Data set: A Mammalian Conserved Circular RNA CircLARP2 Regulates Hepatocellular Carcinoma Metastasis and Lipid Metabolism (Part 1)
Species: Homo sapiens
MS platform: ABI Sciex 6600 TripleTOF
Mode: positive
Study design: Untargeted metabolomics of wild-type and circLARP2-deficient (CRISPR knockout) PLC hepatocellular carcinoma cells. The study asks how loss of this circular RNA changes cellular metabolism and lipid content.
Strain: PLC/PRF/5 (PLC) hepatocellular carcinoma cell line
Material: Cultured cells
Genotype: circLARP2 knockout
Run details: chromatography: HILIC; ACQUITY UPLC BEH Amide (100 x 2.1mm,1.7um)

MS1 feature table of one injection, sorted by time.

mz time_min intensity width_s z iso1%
657.5802 17.89 3.0e7 6 1 50
938.8511 17.89 1.8e7 12 1 81
575.5385 17.89 1.3e7 8 1 42
634.5808 17.89 7.7e6 10 - -
639.5697 17.89 5.9e6 9 - -
796.7732 17.89 5.7e6 6 1 62
640.5734 17.89 4.0e6 4 - -
341.3043 17.89 3.8e6 6 - -
606.5819 17.89 3.6e6 5 - -
962.8539 17.89 3.3e6 3 - -
926.7633 17.89 3.2e6 9 - -
720.6641 17.90 1.3e7 5 1 62
850.8183 17.90 4.9e6 5 - -
899.7438 17.90 4.9e6 7 - -
1014.9396 17.90 3.3e6 10 - -
822.7498 17.90 3.0e6 6 - -
1372.2615 17.90 2.7e6 2 - -
857.7541 17.91 8.8e6 4 1 57
630.6163 17.91 3.3e6 4 - -
664.4553 17.91 3.2e6 11 - -
383.3299 17.91 2.0e6 6 - -
935.8017 17.92 2.8e7 10 1 52
240.2679 17.92 1.3e7 4 - -
751.6341 17.92 1.2e7 4 1 66
961.8171 17.92 8.8e6 5 - -
974.9069 17.92 6.7e6 9 - -
266.2836 17.92 5.9e6 3 - -
699.6030 17.92 5.3e6 3 1 70
683.5949 17.92 4.7e6 3 - -
1032.8923 17.92 4.3e6 3 - -
632.6310 17.92 4.3e6 5 - -
651.5330 17.92 4.2e6 8 - -
726.6229 17.92 4.1e6 2 - -
786.5991 17.92 3.5e6 3 - -
808.7733 17.93 1.6e7 4 1 60
839.7451 17.93 1.4e7 4 1 67
865.7609 17.93 1.4e7 4 1 64
1307.2317 17.93 1.1e7 4 1 100
760.5833 17.93 5.7e6 91 - -
875.8245 17.93 5.7e6 12 - -
891.7746 17.93 4.9e6 3 - -
602.5208 17.93 4.3e6 8 - -
274.2732 17.93 4.0e6 4 - -
987.8332 17.93 3.7e6 2 - -
1001.9280 17.93 3.2e6 3 1 67
633.6353 17.93 2.8e6 3 - -
367.2836 17.93 2.2e6 5 - -
629.5490 17.93 2.7e7 9 1 46
1008.8930 17.93 1.6e7 6 1 76
1333.2486 17.93 9.6e6 3 1 76
301.2882 17.93 9.4e6 4 - -
900.8377 17.93 7.4e6 4 - -
687.6028 17.93 5.9e6 7 1 57
663.4524 17.93 5.5e6 197 - -
367.3350 17.93 3.6e6 13 - -
926.8520 17.93 3.5e6 9 1 70
591.5335 17.95 3.1e7 14 1 44
772.6951 17.95 3.0e7 4 1 47
593.5489 17.95 2.7e7 7 1 46
972.8889 17.95 2.3e7 6 1 65
923.8007 17.95 1.6e7 5 1 68
964.8667 17.95 1.5e7 6 1 61
1034.9080 17.95 1.4e7 6 1 62
565.5181 17.95 1.2e7 15 1 40
949.8157 17.95 1.0e7 5 1 65
897.7842 17.95 1.0e7 5 1 67
682.6489 17.95 1.0e7 6 1 41
777.6500 17.95 6.4e6 4 - -
1033.9654 17.95 5.9e6 5 1 58
778.6552 17.95 5.5e6 3 - -
601.5540 17.95 4.7e6 6 - -
1348.2668 17.95 4.6e6 6 - -
1060.9250 17.95 3.9e6 9 1 84
656.6318 17.95 3.8e6 4 - -
665.5860 17.95 3.8e6 10 - -
1006.8769 17.95 2.7e6 3 - -
990.8824 17.95 2.7e6 6 - -
617.5491 17.96 2.1e7 8 1 47
893.7903 17.96 9.4e6 9 - -
655.5646 17.96 6.8e6 11 1 47
1323.2539 17.96 3.9e6 7 - -
970.8773 17.97 2.8e7 8 1 73
617.5848 17.97 2.0e7 8 1 43
884.7521 17.97 5.4e6 4 - -
932.9014 17.97 5.1e6 3 - -
671.5967 17.97 4.9e6 5 1 49
947.9215 17.97 2.8e6 8 - -
677.5484 17.97 2.5e6 6 - -
788.6154 17.97 1.9e6 5 - -
895.8437 17.98 1.0e7 7 - -
307.2987 17.98 3.7e6 5 - -
535.5075 17.99 2.4e7 7 - -
871.8100 17.99 1.4e7 8 1 66
916.8683 17.99 1.4e7 10 - -
1681.5916 17.99 1.2e7 5 1 115
509.4920 17.99 1.1e7 7 1 36
313.2729 17.99 6.4e6 12 - -
858.7379 17.99 5.2e6 6 - -
1707.6078 17.99 4.7e6 5 1 110
844.7695 17.99 4.5e6 5 - -
803.6664 17.99 4.1e6 6 1 72
524.4746 17.99 3.3e6 17 - -
793.7625 18.00 2.7e7 5 1 58
1655.5757 18.00 1.6e7 5 1 92
906.8847 18.00 9.6e6 4 1 58
920.8986 18.00 9.4e6 6 1 54
883.7493 18.00 6.9e6 5 - -
1660.5352 18.00 6.3e6 4 1 118
1686.5490 18.00 4.9e6 5 1 120
894.8819 18.00 3.1e6 5 - -
265.2519 18.00 2.8e6 10 - -
1629.5617 18.01 7.7e6 4 1 113
1634.5132 18.01 3.5e6 4 1 122
952.8670 18.01 2.6e6 7 - -
654.5524 18.01 2.0e6 7 - -
917.8711 18.02 9.1e6 9 - -
857.7338 18.02 8.7e6 7 - -
894.7937 18.02 7.8e6 8 - -
536.5109 18.02 7.2e6 8 - -
831.7179 18.02 2.8e6 5 - -
695.5745 18.04 1.3e7 4 1 54
874.8218 18.04 1.1e7 12 - -
994.8566 18.04 1.1e7 4 1 73
643.5647 18.04 5.7e6 6 - -
996.8934 18.04 5.3e6 6 1 87
901.8385 18.04 3.9e6 10 - -
880.8665 18.04 3.1e6 5 - -
968.8410 18.04 2.1e6 3 - -
914.8519 18.05 2.6e7 12 1 61
615.5698 18.05 2.4e7 9 1 46
940.8682 18.05 1.4e7 10 1 73
681.5799 18.05 4.2e6 9 - -
943.8830 18.05 3.7e6 6 - -
919.8057 18.05 3.4e6 6 - -
707.5955 18.05 2.2e6 6 - -
641.5850 18.06 6.9e6 7 1 56
897.8255 18.06 6.0e6 5 1 62
1016.9550 18.07 1.2e7 6 1 63
1042.9710 18.07 7.0e6 6 1 76
279.2312 18.07 2.0e6 27 - -
256.2628 18.07 2.0e6 25 - -
687.6269 18.08 2.0e7 6 1 46
953.7911 18.08 7.2e6 5 1 74
979.8060 18.08 6.0e6 5 1 66
859.8100 18.08 5.9e6 7 - -
1028.9549 18.08 5.4e6 6 1 76
341.3044 18.08 2.2e6 19 - -
1012.9223 18.09 2.1e7 6 1 65
855.7753 18.09 1.3e7 7 1 57
966.8844 18.09 1.1e7 7 1 66
989.8504 18.09 1.1e7 5 1 63
1002.9399 18.09 9.2e6 6 1 84
904.8683 18.09 8.0e6 6 1 60
990.9377 18.09 7.9e6 6 1 66
976.9230 18.09 6.3e6 5 1 58
923.8394 18.09 4.7e6 6 - -
949.8550 18.09 4.1e6 3 - -
667.6012 18.09 3.7e6 4 - -
639.5699 18.09 2.4e6 5 - -
217.9340 18.09 2.3e6 21 - -
920.8097 18.09 2.3e6 5 - -
885.7851 18.10 1.0e7 4 1 84
881.7922 18.10 6.3e6 9 1 55
927.7759 18.10 4.7e6 6 1 62
964.9191 18.10 3.2e6 5 - -
644.5680 18.10 2.6e6 9 - -
564.5056 18.10 2.4e6 5 - -
885.8279 18.11 2.2e6 6 - -
1010.9089 18.12 2.5e7 8 1 72
824.8049 18.12 2.4e7 6 1 57
902.8548 18.12 2.3e7 6 1 62
833.7937 18.12 1.0e7 7 - -
549.5231 18.12 6.2e6 6 - -
523.5073 18.12 5.5e6 4 - -
807.7786 18.12 4.7e6 6 1 66
629.5838 18.12 3.7e6 7 - -
992.8976 18.12 3.3e6 12 - -
381.3504 18.12 2.8e6 6 - -
930.8881 18.12 2.7e6 6 - -
1348.2671 18.12 2.5e6 4 - -
575.5390 18.12 2.0e6 8 - -
1401.3114 18.13 2.2e7 4 1 105
563.5023 18.13 6.4e6 5 - -
1074.9995 18.13 6.0e6 3 1 36
1358.2689 18.13 5.7e6 3 1 92
245.2258 18.13 5.3e6 4 - -
285.2569 18.13 4.5e6 5 - -
632.6322 18.13 4.4e6 4 - -
299.2726 18.13 4.2e6 4 - -
550.5270 18.13 3.8e6 6 - -
537.4867 18.13 3.4e6 5 - -
207.2102 18.13 2.7e6 4 - -
929.8696 18.13 2.6e6 11 - -
606.5825 18.13 2.3e6 7 - -
521.4553 18.13 2.2e6 10 - -
729.6422 18.13 2.2e6 4 - -
243.2102 18.14 2.5e7 5 1 19
257.2258 18.14 2.2e7 5 1 25
287.2726 18.14 1.7e7 5 1 27
229.1945 18.14 1.4e7 5 - -
658.5836 18.14 1.2e7 11 - -
201.1633 18.14 1.1e7 5 - -
219.2102 18.14 8.3e6 5 - -
217.1946 18.14 8.1e6 5 - -
313.2880 18.14 7.6e6 4 1 26
1380.2484 18.14 6.3e6 5 1 104
261.2571 18.14 5.3e6 5 - -
1073.9970 18.14 5.1e6 4 - -
327.3038 18.14 4.6e6 4 - -
1427.3236 18.14 4.4e6 6 - -
697.5912 18.14 4.1e6 6 - -
996.8739 18.14 3.6e6 6 1 95
235.2414 18.14 3.5e6 4 - -
829.7602 18.14 3.5e6 8 - -
1407.2681 18.14 2.9e6 3 - -
705.6523 18.14 2.5e6 3 - -
215.1790 18.15 1.9e7 5 1 23
259.2415 18.15 1.6e7 5 1 20
203.1790 18.15 1.2e7 4 - -
247.2415 18.15 1.0e7 5 1 28
273.2570 18.15 9.8e6 6 1 25
970.8563 18.15 5.9e6 5 1 72
679.6373 18.15 5.3e6 3 - -
255.2101 18.15 4.6e6 5 - -
205.1945 18.15 3.7e6 5 - -
1022.8881 18.15 2.4e6 7 1 95
727.6347 18.16 1.1e7 6 1 60
268.2993 18.16 4.6e6 4 - -
737.6945 18.16 4.5e6 4 1 63
928.8675 18.16 3.5e6 13 - -
848.7673 18.16 2.9e6 21 - -
761.5867 18.16 2.4e6 36 - -
1323.2640 18.17 2.3e7 3 1 87
657.5802 18.17 2.3e7 10 - -
670.6481 18.17 1.4e7 4 1 49
1036.9241 18.17 7.5e6 7 1 79
867.7767 18.17 7.4e6 4 - -
671.5739 18.17 6.4e6 6 1 58
367.3349 18.17 5.6e6 6 - -
1062.9404 18.17 5.3e6 5 1 64
1428.3289 18.17 4.3e6 5 1 70
1332.2530 18.17 4.2e6 4 1 104
240.2679 18.17 2.5e6 5 - -
1306.2366 18.17 2.4e6 3 1 121
699.6277 18.17 1.9e6 4 - -
842.7629 18.17 1.9e6 3 - -
998.9096 18.18 2.1e7 5 1 75
647.5965 18.18 1.8e7 5 1 41
753.6500 18.18 1.7e7 3 1 53
894.8437 18.18 1.5e7 5 1 62
673.6118 18.18 1.4e7 5 1 49
977.8485 18.18 6.9e6 5 1 79
1354.2330 18.18 5.9e6 4 1 90
683.5959 18.18 2.9e6 11 - -
1329.2219 18.18 2.7e6 3 1 80
731.6684 18.18 2.5e6 6 - -
774.7105 18.19 1.3e7 4 1 55
951.8326 18.19 1.1e7 4 1 68
619.5639 18.19 9.7e6 6 1 47
779.6656 18.19 6.8e6 4 1 53
925.8151 18.19 6.6e6 4 1 63
645.6142 18.19 5.9e6 8 - -
589.5181 18.19 3.6e6 10 1 52
723.6059 18.19 2.0e6 5 - -
873.8252 18.20 3.1e7 6 1 61
800.7261 18.20 2.0e7 4 1 64
621.5811 18.20 6.6e6 5 1 39
805.6812 18.20 6.2e6 4 1 65
1026.9368 18.20 2.3e6 5 - -
282.2784 18.20 2.0e6 7 - -
944.8988 18.22 2.0e7 5 1 80
921.8215 18.22 1.3e7 5 1 76
885.7651 18.22 1.0e7 5 1 66
383.3662 18.22 7.6e6 7 - -
851.7865 18.22 2.9e6 16 1 51
675.6277 18.22 2.2e6 6 - -
1088.9564 18.22 2.1e6 5 - -
643.6007 18.23 1.7e7 6 1 52
942.8831 18.23 1.3e7 14 1 80
899.8411 18.23 1.0e7 6 1 77
948.9325 18.23 9.5e6 4 1 83
934.9196 18.23 9.0e6 2 1 61
1711.6403 18.23 6.4e6 4 1 120
1716.5979 18.23 5.9e6 3 1 106
911.7812 18.23 4.9e6 4 1 59
645.5805 18.23 4.9e6 8 1 55
535.5076 18.23 4.6e6 5 1 55
1738.6576 18.23 4.3e6 3 - -
384.3697 18.23 3.3e6 6 - -
1024.9228 18.23 3.2e6 6 - -
821.7939 18.24 2.0e7 4 1 66
1685.6230 18.24 4.9e6 3 1 135
553.5091 18.24 4.4e6 6 - -
1690.5798 18.24 4.1e6 3 1 115
908.8977 18.24 3.4e6 3 1 74
1742.6139 18.24 3.4e6 3 1 128
509.4916 18.24 1.9e6 5 - -
826.7416 18.25 1.9e7 5 1 57
923.9175 18.25 3.8e6 3 - -
922.9139 18.25 3.3e6 5 - -
859.7494 18.25 3.0e6 5 1 66
621.5576 18.26 1.6e7 6 1 57
650.5933 18.26 1.0e7 6 - -
595.5439 18.26 6.6e6 5 - -
831.6972 18.26 3.6e6 5 1 66
710.6790 18.26 2.6e6 5 - -
695.5742 18.26 2.5e6 4 - -
713.6427 18.27 1.9e7 6 1 52
1071.0028 18.27 7.2e6 6 - -
969.8872 18.27 7.1e6 4 - -
1056.9876 18.27 6.1e6 3 1 78
647.5730 18.27 5.8e6 4 1 44
596.5470 18.27 4.8e6 3 - -
925.7989 18.27 1.8e6 8 - -
1040.9539 18.29 1.2e7 7 1 85
715.6603 18.29 9.3e6 6 1 49
1017.8831 18.29 6.9e6 7 1 71
899.7813 18.29 2.3e6 6 1 81
926.8610 18.29 1.9e6 7 - -
659.5959 18.30 2.7e7 10 1 47
1044.9861 18.30 9.5e6 7 1 78
981.8226 18.30 8.9e6 6 1 67
1007.8386 18.30 7.4e6 6 1 68
699.6046 18.30 2.3e6 5 - -
1030.9696 18.31 7.2e6 10 1 76
1018.9695 18.31 6.2e6 7 1 67
1072.0067 18.31 5.9e6 6 1 38
1005.9572 18.31 3.7e6 7 - -
994.9163 18.31 3.5e6 7 1 71
607.5646 18.32 1.9e7 5 1 37
575.5023 18.32 1.5e7 6 1 40
904.8705 18.32 1.5e7 7 1 63
673.5882 18.32 4.0e6 8 - -
1033.8481 18.32 2.0e6 6 - -
878.8522 18.33 3.1e7 7 1 63
549.4867 18.33 1.5e7 5 1 39
1038.9401 18.33 1.1e7 9 1 84
883.8078 18.33 1.1e7 6 1 61
577.5540 18.33 9.9e6 7 - -
631.6006 18.33 9.1e6 7 1 49
930.8883 18.33 8.3e6 6 1 71
523.4711 18.33 5.1e6 7 1 35
955.8079 18.33 4.9e6 5 1 80
725.6210 18.33 2.7e6 5 - -
579.5699 18.34 2.9e7 8 1 42
906.8850 18.34 1.1e7 7 1 56
551.5382 18.34 1.0e7 8 - -
913.8166 18.34 8.5e6 5 1 72
591.5336 18.34 6.2e6 7 1 44
932.9006 18.34 5.3e6 5 1 44
1024.9044 18.34 4.6e6 5 1 83
861.8247 18.34 4.1e6 6 - -
857.7909 18.34 3.7e6 5 1 73
1064.9549 18.34 3.7e6 10 1 89
338.3411 18.34 3.3e6 197 - -
881.8691 18.34 3.3e6 6 - -
603.5690 18.34 2.8e6 4 - -
992.9513 18.34 2.4e6 4 - -
910.8255 18.34 2.1e6 6 - -
852.8362 18.35 1.1e7 7 1 57
685.6116 18.35 7.4e6 10 - -
968.8967 18.35 4.4e6 23 - -
617.5506 18.35 3.8e6 9 - -
1050.9193 18.35 3.0e6 5 1 93
999.8917 18.35 2.8e6 5 - -
565.5175 18.35 2.8e6 6 - -
835.8095 18.35 1.9e6 3 - -
1028.9536 18.37 1.2e7 5 1 62
1090.9713 18.37 1.9e6 7 - -
947.8379 18.37 1.9e6 4 - -
1005.8803 18.38 6.9e6 5 1 64
1488.3423 18.38 2.4e6 3 1 109
1020.9272 18.38 2.1e6 5 1 87
1483.3882 18.39 1.2e7 5 1 119
701.6431 18.39 1.2e7 5 1 53
979.8649 18.39 9.5e6 5 1 62
779.7444 18.39 2.8e6 6 - -
609.5598 18.39 2.2e6 3 1 51
1212.9867 18.39 2.2e6 4 1 101
771.6403 18.39 1.9e6 5 1 49
995.8386 18.39 1.9e6 6 - -
675.6279 18.40 1.8e7 5 1 43
215.1790 18.40 1.2e7 5 1 17
1102.0275 18.40 1.2e7 4 1 85
923.8387 18.40 1.0e7 5 - -
1026.9418 18.40 1.0e7 5 1 79
1462.3253 18.40 6.8e6 4 1 103
1436.3082 18.40 6.6e6 5 1 113
733.6846 18.40 5.9e6 6 1 55
233.2258 18.40 5.6e6 5 - -
219.2102 18.40 4.8e6 5 - -
953.8483 18.40 4.7e6 5 - -
671.6316 18.40 4.4e6 6 1 45
971.9154 18.40 3.7e6 15 - -
589.5181 18.40 3.5e6 4 1 35
686.6148 18.40 3.5e6 12 - -
647.5962 18.40 2.5e6 7 - -
1018.9122 18.40 2.2e6 3 - -
1440.3425 18.40 2.1e6 5 1 89
205.1946 18.40 2.1e6 6 - -
